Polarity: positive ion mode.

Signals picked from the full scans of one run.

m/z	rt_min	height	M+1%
588.057	1.34	2.5e1	-
349.973	1.34	1.4e1	-
393.992	1.35	4.9e1	-
230.998	1.35	4.8e1	-
419.962	1.38	2.0e1	-
263.961	1.38	1.8e1	-
182.080	1.39	1.8e1	-
102.055	1.39	1.4e1	-
166.063	1.40	1.5e1	-
141.963	1.40	3.1e1	-
189.039	1.40	2.5e1	-
102.097	1.40	1.2e1	-
269.975	1.42	1.2e1	-
104.056	1.44	5.0e1	-
175.028	1.44	2.8e1	-
453.981	1.44	1.6e1	-
452.993	1.45	3.5e1	-
463.989	1.46	1.9e1	-
201.964	1.46	1.7e1	-
589.072	1.47	2.2e1	-
431.042	1.48	2.8e1	-
123.007	1.48	1.8e1	-
307.087	1.48	1.4e1	-
444.974	1.49	1.4e1	-
247.133	1.50	5.2e1	-
391.994	1.51	3.7e1	-
439.994	1.51	6.0e1	-
407.030	1.51	5.3e1	-
442.977	1.51	4.5e1	-
193.038	1.51	4.0e1	-
187.109	1.51	3.1e1	-
436.991	1.51	2.9e1	-
435.007	1.51	2.2e1	-
293.576	1.51	1.3e1	-
442.988	1.52	4.2e1	-
441.996	1.52	2.1e1	-
874.945	1.52	1.6e1	62
673.180	1.53	6.9e1	-
568.137	1.53	2.8e1	-
415.113	1.53	1.3e1	-
381.088	1.55	4.8e1	-
287.977	1.55	2.5e1	-
674.192	1.55	1.8e1	-
229.159	1.56	6.1e1	-
451.987	1.56	2.6e1	-
201.959	1.56	2.4e1	-
263.967	1.56	2.0e1	-
348.076	1.58	3.8e1	-
287.985	1.58	1.9e1	-
158.964	1.58	1.7e1	-
115.037	1.58	1.6e1	-
211.969	1.59	2.1e1	-
104.110	1.60	2.5e1	-
361.959	1.62	1.6e1	-
169.018	1.62	1.6e1	-
102.093	1.62	1.3e1	-
261.055	1.62	1.5e1	-
228.966	1.63	3.0e1	-
256.131	1.64	4.3e1	-
228.971	1.64	3.5e1	-
139.004	1.64	2.6e1	-
115.043	1.66	1.3e1	-
127.041	1.69	1.4e1	-
124.047	1.70	2.1e1	-
139.009	1.71	2.4e1	-
128.959	1.71	1.5e1	-
147.048	1.73	2.1e1	-
130.970	1.73	1.8e1	-
143.960	1.73	1.4e1	-
129.019	1.76	1.2e1	-
141.962	1.77	6.3e1	-
166.060	1.78	4.7e1	-
121.067	1.78	3.1e1	-
696.089	1.80	5.2e1	-
538.136	1.80	4.4e1	-
158.964	1.80	3.2e1	-
290.574	1.80	2.2e1	-
337.091	1.80	2.2e1	-
190.074	1.80	1.4e1	-
385.085	1.81	4.7e1	-
148.061	1.81	2.4e1	-
169.012	1.82	2.2e1	-
310.145	1.84	1.3e1	-
145.053	1.84	1.3e1	-
524.202	1.85	4.3e1	-
525.190	1.86	1.2e1	-
241.159	1.87	6.1e1	-
594.178	1.87	2.8e1	-
189.962	1.87	2.8e1	-
355.079	1.88	6.5e1	-
119.050	1.88	6.1e1	-
219.135	1.88	4.3e1	-
298.575	1.88	3.0e1	-
289.981	1.89	6.4e1	-
290.986	1.89	3.9e1	-
347.069	1.89	2.9e1	-
275.020	1.89	2.8e1	-
159.035	1.89	2.7e1	-
319.993	1.89	1.6e1	-
260.166	1.89	3.8e1	-
